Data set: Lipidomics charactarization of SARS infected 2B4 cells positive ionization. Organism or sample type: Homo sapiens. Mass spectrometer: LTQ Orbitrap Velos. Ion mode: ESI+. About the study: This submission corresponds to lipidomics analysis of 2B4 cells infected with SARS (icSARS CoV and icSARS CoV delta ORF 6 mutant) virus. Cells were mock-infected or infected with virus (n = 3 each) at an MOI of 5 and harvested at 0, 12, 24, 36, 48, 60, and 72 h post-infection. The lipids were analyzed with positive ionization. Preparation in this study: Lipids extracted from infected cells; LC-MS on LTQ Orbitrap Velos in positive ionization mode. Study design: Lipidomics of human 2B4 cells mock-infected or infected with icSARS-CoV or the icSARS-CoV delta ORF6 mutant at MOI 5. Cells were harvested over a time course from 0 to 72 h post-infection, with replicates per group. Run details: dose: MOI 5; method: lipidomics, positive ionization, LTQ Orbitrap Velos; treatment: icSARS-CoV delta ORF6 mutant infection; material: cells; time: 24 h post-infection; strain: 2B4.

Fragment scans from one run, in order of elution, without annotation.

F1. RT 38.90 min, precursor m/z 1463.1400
704.615 (3), 705.646 (63), 719.694 (4), 758.600 (100), 759.553 (3), 772.620 (9), 941.681 (95), 942.743 (3), 943.780 (2)

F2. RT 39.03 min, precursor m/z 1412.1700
705.607 (49), 706.610 (100), 707.605 (51), 720.691 (5), 721.721 (3), 888.727 (15), 889.694 (50), 890.677 (48)

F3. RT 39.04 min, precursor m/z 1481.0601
720.567 (51), 721.608 (79), 722.723 (41), 749.893 (24), 759.008 (32), 759.744 (96), 760.640 (100), 761.628 (52), 775.736 (24), 884.762 (22)

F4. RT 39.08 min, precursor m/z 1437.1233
705.647 (63), 706.594 (2), 719.631 (4), 732.594 (97), 733.696 (2), 746.681 (8), 888.699 (2), 915.638 (100), 1378.133 (2)

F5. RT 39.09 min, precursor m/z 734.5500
184.020 (100), 185.007 (31), 186.009 (13), 350.208 (6), 385.233 (2)

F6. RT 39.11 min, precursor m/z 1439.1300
705.623 (36), 706.625 (79), 707.614 (48), 732.583 (60), 733.588 (100), 734.604 (50), 747.692 (10), 915.675 (35), 916.674 (86), 917.651 (66)

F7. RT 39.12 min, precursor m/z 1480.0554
720.646 (53), 721.528 (83), 722.629 (45), 746.558 (18), 758.650 (42), 759.564 (100), 760.560 (52), 773.664 (18), 774.667 (17), 1421.125 (24)

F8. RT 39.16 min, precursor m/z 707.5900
184.037 (100), 185.033 (30), 186.032 (11), 689.622 (7)

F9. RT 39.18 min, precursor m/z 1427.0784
705.690 (21), 706.593 (58), 707.557 (45), 720.609 (52), 721.642 (100), 722.574 (49), 735.658 (12), 903.749 (21), 904.682 (62), 905.615 (55)

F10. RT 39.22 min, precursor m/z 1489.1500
705.606 (62), 706.607 (6), 707.628 (3), 782.663 (6), 783.665 (10), 784.592 (100), 785.415 (3), 798.693 (9), 966.708 (9), 967.724 (97)

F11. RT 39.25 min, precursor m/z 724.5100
359.242 (17), 360.247 (31), 361.252 (23), 364.262 (70), 365.247 (100), 366.239 (56), 583.535 (5), 668.382 (4), 706.529 (33)

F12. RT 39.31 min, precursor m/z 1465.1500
705.586 (30), 706.602 (60), 707.597 (40), 732.659 (15), 758.569 (59), 759.600 (100), 760.592 (56), 941.681 (28), 942.659 (83), 943.641 (65)

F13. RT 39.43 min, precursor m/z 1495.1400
705.602 (57), 719.639 (4), 734.690 (3), 736.648 (4), 759.698 (3), 762.708 (4), 790.570 (100), 791.625 (5), 804.587 (10), 973.667 (76)

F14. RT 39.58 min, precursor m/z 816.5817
184.010 (100), 184.801 (3), 506.406 (4), 550.350 (17), 631.588 (21), 675.579 (23), 798.637 (3)

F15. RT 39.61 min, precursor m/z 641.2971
249.228 (3), 267.228 (59), 340.007 (17), 585.422 (3), 624.199 (100), 624.819 (2)

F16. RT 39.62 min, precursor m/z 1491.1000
706.611 (38), 732.582 (91), 733.593 (83), 758.597 (91), 759.615 (100), 784.640 (43), 785.620 (65), 786.617 (32), 968.716 (45), 969.707 (34)

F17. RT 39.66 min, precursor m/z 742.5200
184.016 (12), 599.553 (9), 600.604 (14), 601.530 (100), 602.174 (4), 683.483 (3)

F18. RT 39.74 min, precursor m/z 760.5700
184.033 (100), 185.028 (27), 186.028 (10)

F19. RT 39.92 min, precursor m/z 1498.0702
690.634 (78), 706.708 (41), 707.676 (55), 732.649 (41), 758.667 (36), 766.622 (72), 791.649 (68), 792.719 (83), 808.640 (100), 975.658 (39)

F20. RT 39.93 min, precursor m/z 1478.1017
720.609 (85), 732.573 (36), 734.577 (12), 746.608 (45), 758.614 (100), 760.709 (6), 772.725 (16), 903.661 (4), 941.677 (6), 1419.181 (9)

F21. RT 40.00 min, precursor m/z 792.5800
184.038 (100), 185.024 (17), 186.023 (4), 550.369 (3), 551.370 (7), 552.363 (4), 650.709 (2), 651.575 (100), 652.291 (4)

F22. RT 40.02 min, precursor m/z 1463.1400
705.649 (67), 717.700 (5), 719.761 (5), 746.731 (6), 758.619 (100), 759.578 (9), 772.566 (11), 941.709 (87), 942.787 (7), 943.752 (5)

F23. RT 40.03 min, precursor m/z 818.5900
183.997 (100), 184.982 (18), 186.001 (5), 550.378 (4), 551.348 (10), 552.415 (5), 633.611 (11), 677.661 (2), 759.571 (4), 800.649 (2)

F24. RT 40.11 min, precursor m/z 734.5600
184.021 (100), 185.041 (27), 186.034 (12), 350.235 (2)

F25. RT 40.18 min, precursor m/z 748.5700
124.999 (2), 184.072 (100), 185.076 (25), 186.076 (11)

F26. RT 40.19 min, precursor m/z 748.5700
184.022 (100), 185.024 (33), 186.042 (14), 359.252 (27), 361.239 (4), 364.245 (10), 385.246 (4), 388.261 (17), 390.261 (99), 730.539 (21)

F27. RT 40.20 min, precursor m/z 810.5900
184.003 (100), 185.000 (12), 185.995 (3), 528.274 (3)

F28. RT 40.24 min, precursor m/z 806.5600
184.021 (100), 184.823 (2), 607.611 (2), 623.528 (11), 651.673 (3), 746.619 (3), 747.536 (58)

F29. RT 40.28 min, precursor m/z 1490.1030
706.593 (18), 732.559 (81), 746.584 (14), 758.587 (100), 772.653 (15), 784.601 (30), 785.709 (8), 941.782 (5), 968.649 (10), 1431.069 (6)

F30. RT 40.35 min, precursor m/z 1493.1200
734.566 (4), 746.602 (98), 747.609 (100), 760.613 (17), 761.633 (17), 772.625 (4), 773.610 (6), 929.678 (5), 930.674 (6), 1434.206 (7)

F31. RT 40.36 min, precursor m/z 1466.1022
720.541 (97), 732.583 (5), 733.567 (10), 734.585 (19), 746.566 (100), 759.583 (7), 760.589 (18), 903.585 (5), 929.658 (6), 1407.114 (7)

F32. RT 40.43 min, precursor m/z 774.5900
184.003 (100), 185.026 (28), 185.990 (9), 387.249 (5), 388.231 (17), 390.241 (4), 414.261 (16), 416.302 (4), 633.532 (3), 756.583 (6)

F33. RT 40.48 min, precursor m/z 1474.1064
690.603 (79), 704.717 (9), 716.611 (28), 758.602 (29), 772.686 (4), 783.695 (4), 784.646 (100), 798.691 (14), 967.720 (8), 1415.183 (7)

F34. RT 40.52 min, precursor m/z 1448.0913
690.558 (80), 704.562 (12), 716.593 (29), 730.728 (5), 732.579 (29), 746.584 (6), 758.601 (100), 772.697 (16), 941.654 (9), 1389.198 (6)

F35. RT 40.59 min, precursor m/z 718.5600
184.024 (100), 185.009 (11), 186.030 (3), 576.551 (3), 577.559 (21)

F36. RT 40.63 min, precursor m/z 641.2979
249.220 (3), 267.228 (61), 339.994 (18), 585.532 (9), 624.213 (100)

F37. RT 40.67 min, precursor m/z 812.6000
184.015 (100), 185.010 (21), 185.997 (7), 605.568 (2), 627.593 (30), 671.513 (4), 753.537 (18), 769.470 (3), 794.601 (2)

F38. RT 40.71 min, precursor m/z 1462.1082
690.540 (28), 704.661 (7), 716.566 (100), 730.659 (12), 746.582 (98), 760.595 (13), 772.597 (33), 899.710 (5), 929.585 (8), 1403.070 (7)

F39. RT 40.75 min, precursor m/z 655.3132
263.261 (6), 281.264 (63), 339.996 (20), 599.385 (5), 636.568 (2), 638.237 (100), 638.844 (3)

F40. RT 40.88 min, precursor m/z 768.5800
184.008 (100), 184.997 (20), 186.013 (6), 527.338 (7), 528.339 (4), 585.508 (11), 625.557 (4), 626.564 (6), 627.543 (48), 709.477 (61)

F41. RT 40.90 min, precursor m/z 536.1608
149.044 (44), 167.054 (14), 221.083 (10), 223.062 (9), 281.049 (63), 299.060 (100), 341.015 (8), 344.974 (25), 359.026 (15), 415.033 (35)

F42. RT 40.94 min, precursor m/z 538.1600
149.044 (80), 167.054 (25), 281.049 (61), 282.049 (32), 283.046 (61), 299.059 (100), 300.060 (52), 301.056 (98), 346.971 (34), 417.031 (63)

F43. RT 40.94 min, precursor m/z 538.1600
281.044 (10), 282.047 (7), 283.051 (11), 504.158 (10), 505.156 (38), 520.161 (34), 521.149 (100)

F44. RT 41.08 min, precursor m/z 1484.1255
692.590 (79), 716.663 (12), 717.626 (22), 718.602 (60), 766.679 (50), 767.676 (18), 768.669 (13), 792.623 (100), 806.625 (17), 1425.062 (13)

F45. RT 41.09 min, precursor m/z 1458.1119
691.652 (6), 692.605 (100), 706.684 (12), 766.599 (77), 767.692 (7), 768.646 (4), 780.691 (14), 875.622 (5), 949.717 (7), 1399.182 (5)

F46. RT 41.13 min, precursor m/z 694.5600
124.999 (2), 184.072 (100), 185.076 (28), 186.076 (13)

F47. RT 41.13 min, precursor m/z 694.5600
184.008 (100), 185.010 (33), 186.018 (14), 638.463 (16)

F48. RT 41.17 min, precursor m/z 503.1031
91.057 (10), 149.044 (100), 167.054 (34), 221.083 (19), 239.093 (10), 281.049 (52), 299.059 (84), 326.963 (9), 344.973 (61), 359.025 (14)

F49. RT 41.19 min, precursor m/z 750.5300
267.241 (3), 364.254 (74), 365.251 (100), 366.247 (50), 385.263 (19), 386.262 (39), 387.255 (28), 390.269 (3), 609.547 (8), 732.545 (34)

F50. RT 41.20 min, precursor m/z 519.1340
149.044 (48), 167.054 (14), 221.083 (8), 264.267 (100), 265.270 (17), 281.049 (57), 299.059 (88), 344.973 (36), 359.025 (13), 415.031 (12)

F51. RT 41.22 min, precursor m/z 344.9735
120.968 (7), 233.127 (89), 289.297 (19), 298.247 (7), 299.237 (16), 313.190 (100), 315.275 (7), 326.192 (8), 327.178 (69), 328.188 (12)

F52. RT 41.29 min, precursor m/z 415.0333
91.057 (7), 119.085 (100), 326.963 (12), 344.974 (84), 415.033 (32)

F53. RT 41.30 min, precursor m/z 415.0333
119.044 (100), 127.015 (6), 133.011 (5), 247.118 (4), 277.076 (8), 279.112 (3), 295.064 (25), 326.951 (58), 344.906 (4), 399.068 (3)

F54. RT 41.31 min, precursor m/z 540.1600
149.044 (49), 151.040 (35), 283.046 (67), 299.060 (25), 300.061 (25), 301.056 (100), 302.058 (33), 303.054 (43), 346.971 (23), 419.029 (46)

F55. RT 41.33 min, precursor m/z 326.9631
98.983 (1), 296.914 (1), 311.937 (1), 326.962 (100)

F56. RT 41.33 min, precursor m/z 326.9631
175.028 (10), 251.024 (100), 253.003 (13), 265.254 (10), 270.297 (8), 271.103 (13), 281.235 (8), 299.039 (11), 308.342 (15), 309.225 (32)

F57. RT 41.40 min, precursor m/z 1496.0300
692.747 (30), 703.690 (41), 704.650 (37), 716.600 (35), 730.666 (54), 766.769 (40), 780.755 (49), 792.688 (100), 793.850 (53), 976.731 (42)

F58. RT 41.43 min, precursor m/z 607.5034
261.219 (3), 267.196 (2), 277.214 (2), 279.241 (62), 291.150 (2), 309.185 (3), 495.289 (10), 551.346 (100), 552.371 (5), 589.532 (7)

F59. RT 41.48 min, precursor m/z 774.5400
184.035 (5), 385.284 (34), 390.277 (100), 633.565 (4), 756.559 (14)

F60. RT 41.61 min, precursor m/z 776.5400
184.028 (3), 385.271 (17), 386.275 (33), 387.282 (23), 390.274 (69), 391.262 (100), 392.273 (53), 591.626 (6), 635.552 (9), 758.567 (32)

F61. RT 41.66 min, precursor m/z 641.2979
249.220 (3), 267.217 (59), 339.981 (21), 570.574 (3), 585.434 (23), 624.188 (100)

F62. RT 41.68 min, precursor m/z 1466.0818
693.580 (36), 718.609 (58), 719.632 (100), 720.592 (80), 733.580 (43), 734.683 (48), 746.664 (59), 747.667 (67), 748.641 (40), 760.594 (31)

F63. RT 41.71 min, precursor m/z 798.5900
183.976 (100), 184.925 (11), 185.970 (2), 656.524 (3), 657.540 (3), 754.488 (12), 755.487 (6)

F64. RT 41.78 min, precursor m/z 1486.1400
692.576 (21), 693.578 (21), 718.584 (98), 719.577 (51), 720.609 (33), 732.649 (19), 766.574 (34), 767.592 (31), 768.619 (100), 794.642 (24)

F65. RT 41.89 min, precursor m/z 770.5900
184.011 (100), 185.006 (24), 185.996 (7), 386.201 (4), 505.220 (3), 629.540 (17), 647.535 (8), 727.492 (76)

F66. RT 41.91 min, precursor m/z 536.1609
149.044 (45), 167.054 (14), 221.083 (11), 223.062 (9), 281.049 (62), 299.059 (100), 344.973 (26), 359.025 (15), 415.033 (36), 479.267 (9)

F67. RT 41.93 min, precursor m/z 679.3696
305.277 (17), 321.993 (34), 323.298 (100), 567.435 (2), 623.360 (11), 660.831 (2), 662.302 (92)

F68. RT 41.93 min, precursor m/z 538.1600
149.044 (90), 151.040 (21), 167.054 (25), 281.049 (59), 282.050 (22), 283.047 (62), 299.060 (89), 300.060 (35), 301.057 (100), 346.972 (47)

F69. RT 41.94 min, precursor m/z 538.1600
281.033 (7), 282.033 (4), 283.025 (11), 504.131 (3), 505.130 (38), 520.165 (8), 521.127 (100), 521.762 (5)

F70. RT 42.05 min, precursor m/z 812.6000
184.004 (100), 184.977 (21), 186.000 (6), 627.536 (55), 671.516 (2), 753.520 (5), 769.546 (4)

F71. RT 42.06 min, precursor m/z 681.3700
305.301 (8), 307.340 (6), 321.985 (10), 323.287 (53), 324.237 (36), 325.311 (32), 535.513 (18), 557.507 (16), 625.439 (9), 664.282 (100)

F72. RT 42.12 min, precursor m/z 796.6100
184.054 (100), 185.040 (19), 186.017 (5), 655.569 (6), 753.524 (12)

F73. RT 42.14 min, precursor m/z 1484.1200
692.579 (15), 716.592 (55), 718.597 (97), 742.589 (78), 766.626 (61), 768.635 (100), 780.675 (14), 782.603 (14), 792.710 (15), 1425.112 (13)

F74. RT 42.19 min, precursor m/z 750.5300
364.266 (35), 365.275 (36), 366.264 (18), 385.279 (7), 386.289 (14), 387.274 (14), 390.274 (13), 609.539 (100), 610.167 (5), 732.562 (16)

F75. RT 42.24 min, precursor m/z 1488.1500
718.584 (42), 719.579 (80), 720.559 (50), 733.594 (12), 742.664 (18), 746.685 (21), 768.597 (71), 769.570 (100), 770.605 (51), 783.640 (13)

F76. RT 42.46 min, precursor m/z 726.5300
361.265 (16), 362.254 (30), 363.269 (22), 364.243 (71), 365.235 (100), 366.234 (55), 585.512 (4), 667.532 (4), 708.550 (35)

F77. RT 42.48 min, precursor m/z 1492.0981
719.617 (10), 732.585 (94), 733.603 (10), 734.591 (40), 746.596 (22), 758.648 (43), 760.591 (100), 772.679 (13), 774.663 (23), 1433.173 (13)

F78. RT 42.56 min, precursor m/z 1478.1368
718.636 (100), 719.727 (4), 732.614 (16), 734.708 (12), 744.655 (16), 760.634 (64), 761.695 (4), 774.681 (10), 943.731 (8), 1419.168 (7)

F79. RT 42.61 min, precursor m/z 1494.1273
733.598 (3), 734.610 (84), 748.622 (13), 760.621 (100), 761.592 (4), 762.626 (3), 774.589 (13), 917.674 (6), 943.721 (5), 1435.129 (5)

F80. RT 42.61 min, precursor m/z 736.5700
184.072 (100), 185.076 (26), 186.076 (11)

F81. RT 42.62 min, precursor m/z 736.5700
184.003 (100), 184.998 (30), 186.003 (12), 359.232 (5), 378.250 (15), 718.521 (3)

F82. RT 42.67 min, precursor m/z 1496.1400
734.603 (50), 735.607 (90), 736.604 (48), 749.612 (16), 760.607 (56), 761.619 (100), 762.609 (56), 774.632 (8), 775.644 (14), 1437.136 (11)

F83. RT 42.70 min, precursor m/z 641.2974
249.205 (3), 267.211 (61), 303.223 (3), 339.969 (19), 529.392 (6), 570.570 (2), 584.518 (2), 585.427 (71), 622.483 (2), 624.184 (100)

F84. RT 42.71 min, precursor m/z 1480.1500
718.592 (60), 719.629 (100), 720.610 (70), 734.606 (38), 744.737 (23), 745.642 (35), 746.618 (38), 760.641 (66), 761.625 (69), 762.625 (43)

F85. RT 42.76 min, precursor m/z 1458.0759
690.619 (73), 692.764 (18), 716.680 (67), 723.766 (16), 725.662 (22), 730.679 (17), 742.722 (63), 756.706 (17), 768.638 (100), 1398.966 (23)

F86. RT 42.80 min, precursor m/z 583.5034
203.156 (10), 269.204 (21), 277.208 (9), 279.238 (100), 285.199 (17), 425.438 (7), 491.494 (17), 509.494 (10), 527.381 (21), 565.529 (36)

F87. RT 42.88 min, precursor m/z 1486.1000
692.529 (19), 718.662 (96), 742.596 (41), 744.654 (58), 767.635 (19), 768.632 (100), 770.833 (17), 794.861 (16), 901.732 (10), 927.670 (16)

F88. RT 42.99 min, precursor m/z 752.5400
362.290 (25), 364.268 (38), 365.264 (54), 366.277 (27), 388.299 (26), 389.311 (19), 390.299 (67), 391.291 (100), 392.282 (61), 734.597 (49)

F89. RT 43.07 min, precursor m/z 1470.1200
734.610 (60), 735.622 (100), 736.620 (56), 748.734 (10), 749.630 (16), 750.629 (9), 917.729 (3), 918.683 (8), 919.689 (5), 1411.175 (8)

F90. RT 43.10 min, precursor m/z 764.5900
184.008 (100), 185.001 (52), 186.006 (55), 187.006 (15), 187.989 (3), 609.572 (3), 623.543 (8), 705.553 (5)

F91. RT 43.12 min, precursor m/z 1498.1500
734.621 (26), 735.585 (61), 736.601 (91), 737.605 (66), 738.676 (20), 760.633 (27), 761.626 (72), 762.632 (100), 763.628 (78), 764.627 (25)

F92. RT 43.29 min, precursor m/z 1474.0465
706.626 (100), 716.671 (30), 730.820 (26), 744.688 (52), 760.534 (21), 768.614 (28), 769.574 (20), 770.632 (31), 954.833 (30), 1415.033 (23)

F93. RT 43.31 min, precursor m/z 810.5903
183.993 (100), 184.900 (5), 625.602 (5), 626.538 (8), 627.551 (6), 749.594 (4), 750.520 (50), 751.528 (45)

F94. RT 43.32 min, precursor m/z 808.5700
146.981 (12), 184.072 (100), 603.533 (6), 625.512 (11)

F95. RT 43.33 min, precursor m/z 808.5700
184.000 (21), 625.534 (17), 749.526 (100), 750.511 (5)

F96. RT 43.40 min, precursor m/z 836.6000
184.033 (100), 185.005 (11), 185.959 (2), 651.592 (30)

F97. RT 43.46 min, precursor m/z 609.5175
269.235 (7), 279.239 (100), 285.167 (6), 305.311 (22), 311.252 (9), 355.154 (36), 517.502 (6), 535.526 (6), 553.422 (12), 591.560 (35)

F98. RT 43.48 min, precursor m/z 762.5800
184.030 (100), 185.022 (31), 186.030 (11)

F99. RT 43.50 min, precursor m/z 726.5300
361.270 (16), 362.264 (29), 363.287 (22), 364.265 (68), 365.255 (100), 366.257 (55), 390.277 (15), 546.538 (4), 585.542 (30), 708.542 (35)

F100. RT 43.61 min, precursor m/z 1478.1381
692.657 (7), 717.746 (7), 718.628 (100), 732.641 (12), 734.600 (13), 744.654 (24), 760.640 (71), 774.634 (16), 943.680 (10), 1419.237 (7)

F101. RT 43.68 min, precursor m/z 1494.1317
733.632 (2), 734.623 (88), 748.652 (12), 760.627 (100), 761.641 (4), 774.638 (16), 917.659 (5), 943.687 (6), 1435.165 (7)

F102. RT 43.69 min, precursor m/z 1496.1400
734.623 (54), 735.625 (91), 736.639 (53), 749.734 (13), 760.622 (51), 761.642 (100), 762.625 (67), 775.726 (14), 776.654 (11), 1437.262 (9)

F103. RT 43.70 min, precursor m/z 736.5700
184.072 (100), 185.076 (26), 186.076 (11)

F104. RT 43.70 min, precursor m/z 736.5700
184.026 (100), 185.025 (31), 186.031 (13)

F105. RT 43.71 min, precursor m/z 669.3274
277.240 (9), 295.230 (84), 295.845 (4), 339.977 (27), 652.230 (100), 652.847 (3)

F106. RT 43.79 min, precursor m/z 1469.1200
707.654 (3), 708.693 (3), 734.606 (100), 735.598 (95), 748.649 (14), 749.712 (13), 762.691 (3), 917.781 (6), 918.784 (6), 1410.184 (6)

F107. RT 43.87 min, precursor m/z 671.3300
277.286 (5), 279.345 (3), 295.239 (43), 296.279 (19), 297.248 (23), 339.952 (6), 341.074 (7), 341.953 (11), 654.210 (100), 654.885 (5)

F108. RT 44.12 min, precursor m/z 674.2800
296.262 (3), 298.246 (3), 311.224 (22), 336.160 (3), 364.241 (100), 390.248 (2), 656.445 (25), 657.332 (10)

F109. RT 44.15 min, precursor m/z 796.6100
184.019 (100), 184.995 (11), 185.990 (3), 654.576 (3), 655.555 (17)

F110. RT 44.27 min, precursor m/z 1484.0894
690.720 (22), 734.652 (91), 735.636 (100), 736.668 (38), 748.733 (45), 749.617 (71), 750.756 (63), 768.905 (35), 778.633 (21), 794.672 (32)

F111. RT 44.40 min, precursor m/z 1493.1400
706.639 (16), 707.587 (18), 732.605 (90), 733.595 (100), 747.653 (16), 760.614 (81), 761.630 (83), 774.638 (14), 787.754 (13), 1434.172 (14)

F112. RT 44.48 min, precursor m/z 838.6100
184.011 (100), 184.992 (20), 185.990 (5), 653.582 (17)

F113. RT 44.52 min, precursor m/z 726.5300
337.268 (17), 362.281 (9), 363.284 (8), 364.264 (27), 365.258 (31), 366.270 (17), 388.271 (8), 390.286 (81), 585.532 (100), 708.567 (22)

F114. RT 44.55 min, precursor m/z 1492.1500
706.598 (13), 732.622 (100), 734.694 (8), 746.646 (14), 758.671 (8), 760.617 (84), 774.658 (16), 786.728 (13), 943.711 (9), 1433.132 (8)

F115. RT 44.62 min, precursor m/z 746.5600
184.012 (100), 184.931 (5), 577.532 (6), 603.630 (7), 604.607 (9), 605.564 (85), 703.504 (20)

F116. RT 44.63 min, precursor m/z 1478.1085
692.652 (6), 718.638 (100), 732.646 (12), 744.668 (12), 760.665 (61), 761.763 (6), 774.643 (16), 786.666 (6), 943.789 (9), 1419.284 (6)

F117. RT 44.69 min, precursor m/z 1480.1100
718.555 (54), 719.630 (77), 720.581 (90), 732.570 (25), 734.611 (44), 746.591 (33), 760.631 (100), 761.633 (69), 762.651 (41), 774.616 (23)

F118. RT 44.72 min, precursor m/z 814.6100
184.052 (100), 185.036 (24), 186.043 (10), 629.596 (9), 673.586 (58), 674.590 (2), 691.597 (5), 755.575 (7), 771.557 (67), 772.453 (2)
